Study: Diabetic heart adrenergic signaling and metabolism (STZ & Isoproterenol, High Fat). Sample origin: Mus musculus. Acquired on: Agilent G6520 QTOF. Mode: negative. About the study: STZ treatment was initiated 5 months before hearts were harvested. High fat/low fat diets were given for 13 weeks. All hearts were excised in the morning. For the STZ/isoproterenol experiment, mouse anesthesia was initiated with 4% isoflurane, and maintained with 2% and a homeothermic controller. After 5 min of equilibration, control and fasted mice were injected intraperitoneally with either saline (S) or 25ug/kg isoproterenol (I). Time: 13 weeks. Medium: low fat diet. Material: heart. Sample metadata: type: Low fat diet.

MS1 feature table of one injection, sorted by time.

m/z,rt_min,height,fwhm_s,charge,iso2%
1073.574,8.74,2.0e3,34,-,-
1137.572,8.74,1.3e3,38,-,-
999.580,8.74,9.4e2,23,1,-
1127.086,8.75,3.6e3,28,1,-
228.150,8.75,1.1e3,12,-,-
1190.082,8.77,1.4e3,12,-,-
884.511,8.77,8.6e2,25,-,-
1189.094,8.78,2.8e3,29,-,-
1127.586,8.78,1.1e3,23,2,-
503.027,8.80,3.0e3,35,-,-
375.023,8.80,2.2e3,41,-,-
252.009,8.80,1.4e3,36,-,-
1074.574,8.80,9.7e2,34,-,-
1135.080,8.82,3.4e3,34,1,-
1198.086,8.82,3.3e3,34,2,-
628.036,8.82,1.6e3,26,-,-
936.572,8.82,8.9e2,31,-,-
1063.082,8.83,3.1e3,27,-,-
1189.594,8.83,2.1e3,29,1,-
1072.574,8.83,1.9e3,35,2,-
1003.073,8.83,1.7e3,30,-,-
1159.957,8.83,8.6e2,155,-,-
913.515,8.85,9.5e2,21,-,-
1197.586,8.87,4.4e3,34,-,-
1046.987,8.87,1.5e3,30,-,-
1148.067,8.90,4.1e3,39,1,28
1147.070,8.90,3.4e3,41,-,-
1135.581,8.90,2.4e3,33,1,-
1137.077,8.90,2.0e3,35,1,-
1024.054,8.90,1.7e3,20,1,-
121.022,8.92,1.6e3,12,-,-
525.010,8.93,1.2e3,27,-,-
629.153,8.93,8.8e2,8,-,-
397.999,8.95,1.8e3,41,-,-
1082.578,8.95,1.3e3,46,1,65
1146.573,8.97,1.2e3,41,1,-
108.005,8.97,8.4e2,16,-,-
74.020,8.98,1.5e3,27,-,-
461.192,9.00,1.0e3,13,-,-
395.086,9.00,8.9e2,25,-,-
1158.052,9.00,8.5e2,10,-,-
1046.005,9.02,1.8e3,7,-,-
120.031,9.02,8.3e2,10,-,-
1168.050,9.03,4.5e3,15,1,55
180.024,9.03,1.2e3,14,-,-
922.022,9.03,9.0e2,16,-,-
1190.033,9.05,2.8e3,12,1,-
265.034,9.05,1.6e3,19,-,-
363.061,9.05,1.1e3,11,-,-
206.000,9.07,2.7e3,56,-,-
797.007,9.07,1.3e3,13,-,-
913.510,9.07,8.7e2,18,-,-
887.498,9.08,1.4e3,65,1,-
288.963,9.08,8.3e2,24,-,-
176.030,9.10,4.0e3,15,1,-
558.967,9.10,2.1e3,14,-,-
310.982,9.10,2.0e3,15,-,-
1192.028,9.10,1.6e3,12,-,-
961.988,9.12,4.3e3,9,1,35
830.972,9.12,1.1e3,14,-,-
960.571,9.12,9.2e2,55,-,-
546.989,9.12,9.0e2,13,-,-
818.993,9.12,8.4e2,9,-,-
223.066,9.12,8.1e2,6,-,-
1087.000,9.13,3.5e3,11,1,49
457.975,9.13,1.3e3,13,-,-
145.981,9.13,1.3e3,24,-,-
748.491,9.13,1.1e3,9,-,-
751.522,9.13,1.1e3,13,-,-
163.990,9.15,4.0e3,22,-,-
1108.982,9.15,2.6e3,9,1,48
292.971,9.15,2.1e3,6,-,-
433.957,9.15,1.6e3,14,-,-
308.023,9.15,1.2e3,7,-,-
727.942,9.15,1.2e3,10,-,-
143.966,9.15,8.4e2,19,-,-
983.968,9.17,4.1e3,14,1,38
580.948,9.17,2.1e3,13,-,-
624.930,9.17,2.1e3,12,-,-
1130.963,9.17,1.9e3,10,1,48
286.089,9.17,1.5e3,24,-,-
376.950,9.17,1.2e3,12,-,-
874.931,9.17,1.1e3,9,-,-
872.511,9.17,1.0e3,25,-,-
1045.985,9.17,8.6e2,7,-,-
852.954,9.17,8.3e2,8,-,-
1005.955,9.18,3.1e3,8,1,44
468.066,9.18,1.7e3,19,-,-
880.014,9.18,1.4e3,9,-,-
376.953,9.18,1.1e3,17,-,-
420.981,9.18,8.1e2,13,-,-
733.022,9.20,3.0e3,10,1,25
461.019,9.20,2.9e3,14,-,-
769.924,9.20,2.3e3,9,-,-
937.973,9.20,1.6e3,16,1,-
916.920,9.20,1.5e3,6,-,-
771.921,9.20,1.4e3,9,-,-
1152.945,9.20,1.4e3,8,1,60
1104.560,9.20,1.3e3,19,1,35
360.222,9.20,9.4e2,16,-,-
1063.913,9.20,8.2e2,7,-,-
622.932,9.22,4.3e3,11,-,-
790.980,9.22,2.4e3,10,-,-
600.472,9.22,1.2e3,40,-,-
170.072,9.22,1.1e3,12,-,-
918.911,9.22,1.0e3,8,-,-
615.054,9.22,9.0e2,9,-,-
643.986,9.23,3.8e3,12,-,-
754.074,9.23,2.3e3,12,-,-
656.550,9.23,1.6e3,80,-,-
533.897,9.23,1.5e3,14,-,-
535.895,9.23,1.1e3,18,-,-
901.063,9.23,8.9e2,12,-,-
229.958,9.23,8.4e2,12,-,-
701.944,9.25,1.3e3,12,-,-
703.941,9.25,1.2e3,11,-,-
764.490,9.25,1.1e3,20,-,-
680.891,9.25,1.0e3,9,-,-
388.902,9.25,9.8e2,14,-,-
558.959,9.25,9.0e2,23,-,-
469.081,9.25,8.8e2,38,-,-
802.535,9.25,8.5e2,36,-,-
776.121,9.25,8.4e2,9,-,-
991.920,9.25,8.1e2,140,-,-
812.032,9.27,1.7e3,12,-,-
572.460,9.27,1.4e3,30,1,-
869.988,9.27,1.2e3,11,-,-
608.075,9.27,1.1e3,8,-,-
682.889,9.27,1.0e3,8,-,-
526.018,9.27,1.0e3,5,-,-
469.076,9.27,1.0e3,11,-,-
871.987,9.27,9.1e2,13,-,-
294.043,9.28,4.2e3,25,-,-
556.948,9.28,2.1e3,16,-,-
554.952,9.28,2.1e3,18,-,-
150.010,9.28,1.8e3,23,-,-
386.905,9.28,1.2e3,21,-,-
263.015,9.28,1.2e3,6,-,-
814.027,9.28,1.1e3,15,-,-
309.054,9.28,9.0e2,17,-,-
872.520,9.28,9.0e2,23,-,-
482.073,9.30,4.5e3,22,-,-
628.150,9.30,4.3e3,78,-,-
665.039,9.30,3.7e3,16,1,50
775.130,9.30,2.0e3,16,-,-
776.530,9.30,1.7e3,92,1,-
833.085,9.30,1.6e3,16,-,-
724.995,9.30,1.4e3,21,-,-
498.008,9.30,8.9e2,9,-,-
442.114,9.30,8.2e2,11,-,-
351.998,9.32,4.5e3,20,-,-
321.071,9.32,3.3e3,18,-,-
407.958,9.32,3.2e3,21,-,-
722.996,9.32,1.8e3,16,-,-
228.053,9.32,1.6e3,23,-,-
315.026,9.32,1.1e3,33,-,-
576.004,9.33,3.2e3,20,1,73
371.982,9.33,2.6e3,12,-,-
871.516,9.33,2.1e3,28,-,-
688.092,9.33,1.7e3,15,-,-
796.182,9.33,1.3e3,16,-,-
835.086,9.33,1.1e3,19,-,-
893.039,9.33,1.0e3,21,-,-
1066.024,9.33,8.1e2,15,-,-
169.010,9.35,3.0e3,8,-,-
650.121,9.35,1.9e3,16,-,-
228.056,9.35,1.5e3,23,-,-
854.140,9.35,1.3e3,16,-,-
364.105,9.35,1.2e3,18,-,-
629.113,9.35,1.1e3,11,-,-
635.959,9.35,1.0e3,20,-,-
912.100,9.35,1.0e3,11,-,-
274.166,9.35,9.3e2,12,-,-
544.041,9.35,8.8e2,19,-,-
686.095,9.37,3.4e3,17,-,-
520.046,9.37,2.9e3,19,-,-
482.141,9.37,2.6e3,17,-,-
540.030,9.37,2.3e3,23,-,-
206.005,9.37,1.8e3,16,-,-
329.072,9.37,1.6e3,15,-,-
547.083,9.37,1.6e3,18,-,-
504.053,9.37,1.6e3,23,-,-
650.188,9.37,1.2e3,10,-,-
351.046,9.37,9.3e2,9,-,-
978.620,9.38,4.1e3,23,1,-
409.956,9.38,2.7e3,20,-,-
597.059,9.38,2.6e3,14,-,-
649.197,9.38,2.5e3,16,-,-
354.016,9.38,1.7e3,30,-,-
429.106,9.38,1.5e3,30,-,-
746.047,9.38,1.4e3,17,-,-
751.519,9.38,1.3e3,91,-,-
687.082,9.38,1.2e3,11,-,-
519.061,9.38,1.2e3,13,-,-
400.080,9.38,1.2e3,9,-,-
765.107,9.38,1.2e3,13,-,-
489.116,9.38,1.2e3,18,-,-
891.044,9.38,9.5e2,10,-,-
253.203,9.38,8.5e2,42,-,-
1059.086,9.38,8.1e2,9,-,-
147.057,9.40,4.4e3,29,-,-
461.086,9.40,2.4e3,9,-,-
598.474,9.40,2.3e3,57,1,-
525.107,9.40,2.1e3,18,1,-
744.051,9.40,2.0e3,16,-,-
232.035,9.40,1.6e3,23,-,-
504.124,9.40,1.3e3,19,-,-
804.002,9.40,1.0e3,16,-,-
510.171,9.40,9.3e2,15,-,-
561.082,9.41,2.7e3,17,-,-
707.149,9.41,2.0e3,14,-,-
540.100,9.41,1.6e3,15,-,-
671.172,9.41,1.4e3,14,-,-
767.101,9.41,1.2e3,15,-,-
802.008,9.41,9.9e2,12,-,-
693.929,9.41,9.7e2,15,-,-
915.523,9.41,8.3e2,31,-,-
429.012,9.43,3.9e3,16,1,76
570.259,9.43,2.9e3,18,1,-
599.056,9.43,1.8e3,15,-,-
263.012,9.43,1.6e3,15,-,-
790.506,9.43,1.2e3,35,-,-
563.078,9.43,1.2e3,16,-,-
729.128,9.43,1.1e3,12,-,-
374.049,9.43,1.1e3,11,-,-
844.529,9.43,1.0e3,32,-,-
227.189,9.43,9.0e2,29,-,-
621.037,9.43,8.8e2,13,-,-
488.965,9.45,1.4e3,19,-,-
289.031,9.45,1.3e3,16,-,-
657.011,9.45,1.1e3,14,-,-
102.052,9.45,1.1e3,5,-,-
400.084,9.45,9.7e2,7,-,-
574.465,9.45,9.5e2,42,-,-
930.525,9.45,8.4e2,26,-,-
655.016,9.45,8.1e2,15,-,-
486.968,9.46,1.7e3,13,-,-
262.965,9.46,1.4e3,6,-,-
183.006,9.46,1.2e3,29,-,-
465.915,9.46,1.1e3,20,-,-
417.015,9.46,1.1e3,15,-,-
542.027,9.46,9.4e2,21,-,-
633.960,9.46,9.2e2,19,-,-
306.983,9.46,8.8e2,28,-,-
237.080,9.46,8.3e2,7,-,-
103.033,9.48,3.6e3,17,-,-
450.994,9.48,2.0e3,16,-,-
452.992,9.48,1.4e3,15,-,-
583.063,9.48,1.3e3,16,-,-
467.913,9.48,9.2e2,26,-,-
172.052,9.48,8.8e2,13,-,-
397.053,9.50,2.7e3,15,-,-
260.966,9.50,2.0e3,21,-,-
455.009,9.50,1.8e3,15,-,-
284.946,9.50,1.3e3,17,-,-
196.060,9.50,1.2e3,10,-,-
715.236,9.50,1.1e3,20,-,-
619.039,9.50,1.1e3,17,-,-
373.979,9.50,1.0e3,21,-,-
327.217,9.50,1.0e3,98,-,-
562.014,9.50,9.5e2,8,-,-
415.017,9.51,2.7e3,18,-,-
463.023,9.51,1.7e3,18,-,-
217.022,9.51,1.3e3,12,-,-
312.986,9.53,3.2e3,20,-,-
371.983,9.53,2.6e3,30,-,-
282.948,9.53,1.6e3,21,-,-
266.980,9.53,1.4e3,16,-,-
806.475,9.53,1.0e3,30,-,-
758.271,9.53,9.2e2,15,-,-
472.975,9.53,8.9e2,17,-,-
590.226,9.55,3.3e3,16,1,-
264.982,9.55,3.3e3,20,-,-
411.970,9.55,1.4e3,25,-,-
322.938,9.55,1.2e3,17,-,-
599.985,9.55,8.3e2,8,-,-
332.950,9.56,1.3e3,21,-,-
520.982,9.56,1.2e3,14,-,-
819.537,9.56,1.0e3,51,-,-
431.940,9.56,8.9e2,11,-,-
406.140,9.56,8.2e2,51,-,-
330.952,9.58,4.2e3,24,-,-
138.047,9.58,2.2e3,14,-,-
429.940,9.58,1.4e3,21,-,-
229.959,9.58,9.9e2,15,-,-
469.927,9.58,9.8e2,21,-,-
828.959,9.58,9.1e2,45,-,-
459.977,9.58,8.4e2,23,-,-
324.934,9.58,8.2e2,13,-,-
560.967,9.58,8.2e2,16,-,-
436.915,9.60,1.6e3,13,-,-
120.031,9.60,8.8e2,45,-,-
895.562,9.61,3.0e3,71,-,-
378.955,9.61,2.0e3,19,-,-
418.948,9.61,1.2e3,16,-,-
390.904,9.61,1.1e3,25,-,-
657.553,9.61,8.3e2,44,-,-
271.080,9.61,8.2e2,14,-,-
405.138,9.63,2.4e3,51,-,-
370.943,9.63,1.9e3,19,-,-
388.908,9.63,1.9e3,16,-,-
832.501,9.63,1.7e3,35,-,-
289.913,9.63,1.2e3,7,-,-
206.001,9.63,1.1e3,19,-,-
227.189,9.63,9.7e2,33,-,-
253.206,9.63,9.5e2,25,-,-
372.942,9.63,9.3e2,8,-,-
335.922,9.66,1.6e3,24,-,-
465.101,9.66,9.9e2,31,-,-
162.950,9.68,2.1e3,25,-,-
198.954,9.68,1.5e3,29,-,-
494.867,9.68,1.1e3,12,-,-
896.561,9.68,1.1e3,74,-,-
428.898,9.68,1.1e3,17,-,-
159.092,9.68,9.5e2,18,-,-
164.969,9.70,2.0e3,31,-,-
272.073,9.70,1.1e3,22,-,-
328.956,9.70,9.8e2,14,-,-
494.873,9.70,9.5e2,14,-,-
98.945,9.70,9.5e2,28,-,-
441.880,9.70,8.1e2,17,-,-
546.262,9.71,1.9e3,18,-,-
327.908,9.71,1.9e3,23,-,-
204.959,9.71,1.8e3,31,-,-
832.508,9.71,1.5e3,6,-,-
392.841,9.71,1.3e3,20,-,-
344.836,9.71,1.3e3,24,-,-
288.875,9.71,1.2e3,18,-,-
442.118,9.71,9.0e2,11,-,-
138.935,9.71,9.0e2,27,-,-
965.968,9.73,1.5e3,63,-,-
807.962,9.73,1.4e3,206,-,-
375.914,9.73,1.1e3,19,-,-
911.522,9.73,1.0e3,45,-,-
410.803,9.73,8.9e2,10,-,-
228.920,9.75,4.5e3,23,-,-
352.847,9.75,2.3e3,18,-,-
180.997,9.75,2.0e3,40,-,-
544.246,9.75,1.8e3,19,-,-
269.951,9.75,1.7e3,19,-,-
400.851,9.75,1.4e3,16,-,-
329.911,9.75,1.1e3,22,-,-
844.519,9.75,8.9e2,36,-,-
180.917,9.76,3.0e3,31,-,-
287.917,9.76,2.4e3,24,-,-
248.882,9.76,2.0e3,26,-,-
246.966,9.76,2.0e3,32,-,-
345.874,9.76,1.5e3,25,-,-
395.884,9.76,1.4e3,13,-,-
476.906,9.76,9.8e2,27,-,-
829.467,9.76,9.1e2,46,-,-
375.910,9.76,9.1e2,11,-,-
433.872,9.76,9.0e2,10,-,-
268.915,9.76,8.8e2,9,-,-
294.890,9.78,3.0e3,22,-,-
176.974,9.78,2.3e3,47,-,-
393.878,9.78,1.7e3,19,-,-
429.109,9.78,1.5e3,23,-,-
864.543,9.78,1.4e3,59,1,-
251.020,9.78,1.1e3,18,-,-
334.881,9.80,1.4e3,17,-,-
222.920,9.80,1.2e3,23,-,-
777.528,9.80,1.0e3,60,-,-
354.845,9.80,8.8e2,12,-,-
204.902,9.80,8.5e2,25,-,-
286.877,9.81,2.8e3,22,-,-
764.486,9.81,1.7e3,59,-,-
156.946,9.81,1.3e3,27,-,-
271.961,9.81,1.2e3,13,-,-
154.936,9.81,1.1e3,27,-,-
229.958,9.81,9.2e2,6,-,-
182.913,9.83,1.4e3,19,-,-
166.000,9.83,1.4e3,20,-,-
410.806,9.83,9.8e2,12,-,-
385.864,9.83,9.2e2,20,-,-
303.217,9.83,9.0e2,22,-,-
198.951,9.85,1.4e3,19,-,-
270.931,9.85,1.2e3,28,-,-
223.954,9.85,1.0e3,9,-,-
337.929,9.85,9.4e2,12,-,-
116.960,9.86,3.5e3,50,-,-
289.920,9.86,1.7e3,19,-,-
347.876,9.86,1.6e3,17,-,-
231.970,9.86,1.5e3,17,-,-
180.994,9.86,1.4e3,12,-,-
238.872,9.88,2.4e3,29,-,-
306.840,9.88,1.5e3,19,-,-
329.917,9.88,1.2e3,15,-,-
231.048,9.88,1.1e3,15,-,-
82.021,9.88,9.9e2,22,-,-
193.014,9.88,9.7e2,17,-,-
453.836,9.88,9.4e2,19,-,-
387.869,9.88,9.0e2,26,-,-
628.517,9.88,8.9e2,14,-,-
405.833,9.88,8.6e2,17,-,-
451.839,9.88,8.3e2,23,-,-
74.020,9.90,1.8e3,25,-,-
208.010,9.90,1.5e3,19,-,-
233.990,9.91,1.5e3,25,-,-
258.979,9.91,1.4e3,18,-,-
